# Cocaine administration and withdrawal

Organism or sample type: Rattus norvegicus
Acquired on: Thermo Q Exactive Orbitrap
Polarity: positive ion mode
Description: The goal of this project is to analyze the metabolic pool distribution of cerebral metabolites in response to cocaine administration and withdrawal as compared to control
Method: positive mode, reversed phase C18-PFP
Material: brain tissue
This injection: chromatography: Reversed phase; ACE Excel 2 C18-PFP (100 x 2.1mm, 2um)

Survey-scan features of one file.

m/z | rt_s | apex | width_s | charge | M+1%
502.5 | 358 | 5.2e4 | 3 | - | -
440.2 | 358 | 4.9e4 | 5 | - | -
891.0 | 358 | 3.7e4 | 3 | - | -
534.7 | 358 | 3.6e4 | 2 | - | -
531.5 | 358 | 3.5e4 | 3 | - | -
787.0 | 358 | 3.5e4 | 2 | 1 | 61
507.3 | 359 | 1.6e5 | 2 | - | -
495.1 | 359 | 6.6e4 | 1 | - | -
532.8 | 359 | 4.6e4 | 3 | - | -
533.9 | 359 | 4.3e4 | 5 | - | -
691.2 | 359 | 4.3e4 | 2 | - | -
536.4 | 359 | 4.0e4 | 4 | - | -
430.1 | 359 | 3.9e4 | 6 | - | -
538.5 | 359 | 3.8e4 | 6 | - | -
523.1 | 359 | 3.7e4 | 4 | - | -
547.7 | 359 | 3.2e4 | 2 | - | -
573.5 | 359 | 3.2e4 | 4 | - | -
594.3 | 359 | 6.4e4 | 6 | - | -
450.3 | 359 | 4.0e4 | 8 | - | -
535.9 | 359 | 3.9e4 | 2 | - | -
332.7 | 360 | 1.5e5 | 3 | 1 | 24
328.1 | 360 | 8.2e4 | 3 | - | -
334.7 | 360 | 8.1e4 | 2 | - | -
595.5 | 360 | 7.3e4 | 2 | - | -
301.0 | 360 | 5.5e4 | 6 | - | -
274.1 | 360 | 4.3e4 | 4 | - | -
96.1 | 360 | 4.3e4 | 2 | - | -
271.0 | 360 | 3.8e4 | 5 | - | -
391.0 | 360 | 3.6e4 | 6 | - | -
578.4 | 360 | 3.3e4 | 4 | - | -
378.3 | 360 | 3.2e4 | 13 | - | -
288.9 | 360 | 6.8e4 | 3 | - | -
424.5 | 360 | 4.2e4 | 4 | - | -
382.9 | 360 | 4.2e4 | 3 | - | -
354.5 | 360 | 4.0e4 | 4 | - | -
302.5 | 360 | 3.5e4 | 6 | - | -
387.0 | 360 | 3.4e4 | 4 | - | -
256.8 | 361 | 1.3e5 | 3 | 1 | 20
274.7 | 361 | 7.9e4 | 3 | - | -
288.2 | 361 | 7.7e4 | 3 | - | -
203.1 | 361 | 5.6e4 | 6 | - | -
314.9 | 361 | 5.0e4 | 5 | - | -
242.9 | 361 | 4.3e4 | 3 | - | -
385.0 | 361 | 4.1e4 | 4 | - | -
262.9 | 361 | 3.5e4 | 5 | - | -
249.2 | 361 | 3.2e4 | 9 | - | -
314.2 | 361 | 4.4e4 | 17 | - | -
313.1 | 362 | 3.5e4 | 16 | - | -
728.3 | 362 | 3.6e4 | 3 | - | -
660.3 | 363 | 3.6e4 | 8 | - | -
409.1 | 363 | 1.0e5 | 2 | - | -
486.1 | 363 | 4.5e4 | 3 | 1 | 50
408.3 | 363 | 3.7e4 | 3 | - | -
632.2 | 363 | 3.2e4 | 3 | - | -
532.2 | 365 | 1.2e5 | 3 | 1 | 35
600.3 | 365 | 3.5e4 | 9 | - | -
607.6 | 365 | 9.4e4 | 5 | - | -
568.4 | 365 | 3.3e4 | 4 | - | -
411.0 | 366 | 1.1e5 | 3 | - | -
376.1 | 366 | 5.2e4 | 10 | - | -
393.2 | 366 | 8.5e4 | 3 | - | -
664.8 | 366 | 5.4e4 | 3 | - | -
414.0 | 366 | 4.5e4 | 3 | - | -
662.3 | 366 | 4.1e4 | 3 | - | -
591.3 | 366 | 4.1e4 | 3 | - | -
881.7 | 366 | 3.7e4 | 5 | 1 | 61
656.2 | 366 | 3.4e4 | 4 | - | -
300.3 | 366 | 3.4e4 | 9 | - | -
592.3 | 366 | 3.4e4 | 4 | - | -
433.4 | 366 | 3.4e4 | 4 | - | -
667.4 | 366 | 3.4e4 | 11 | 1 | 68
610.3 | 367 | 9.8e4 | 16 | - | -
412.8 | 367 | 8.7e4 | 4 | - | -
663.3 | 367 | 5.6e4 | 4 | - | -
402.8 | 367 | 5.2e4 | 4 | - | -
593.5 | 367 | 5.0e4 | 4 | - | -
489.3 | 367 | 4.6e4 | 3 | 1 | 40
419.0 | 367 | 4.4e4 | 7 | - | -
484.1 | 367 | 4.1e4 | 3 | 1 | 38
388.1 | 367 | 3.9e4 | 3 | - | -
402.1 | 367 | 3.9e4 | 4 | - | -
433.8 | 367 | 3.8e4 | 3 | - | -
692.2 | 367 | 3.4e4 | 4 | - | -
882.4 | 367 | 3.4e4 | 7 | - | -
404.6 | 367 | 3.3e4 | 3 | - | -
520.2 | 367 | 3.2e4 | 3 | - | -
96.9 | 367 | 1.3e5 | 6 | - | -
101.2 | 367 | 9.9e4 | 10 | - | -
636.2 | 367 | 9.6e4 | 4 | 1 | 55
604.4 | 367 | 6.4e4 | 12 | 1 | 52
876.4 | 367 | 5.4e4 | 6 | 1 | 73
602.4 | 367 | 4.3e4 | 16 | - | -
654.5 | 367 | 3.6e4 | 5 | 1 | 66
450.2 | 367 | 3.5e4 | 4 | - | -
663.9 | 367 | 3.3e4 | 4 | - | -
268.1 | 367 | 5.7e4 | 4 | - | -
234.0 | 367 | 4.9e4 | 21 | - | -
603.4 | 367 | 3.5e4 | 7 | - | -
338.4 | 368 | 1.4e5 | 3 | 1 | 24
657.7 | 369 | 5.0e4 | 3 | - | -
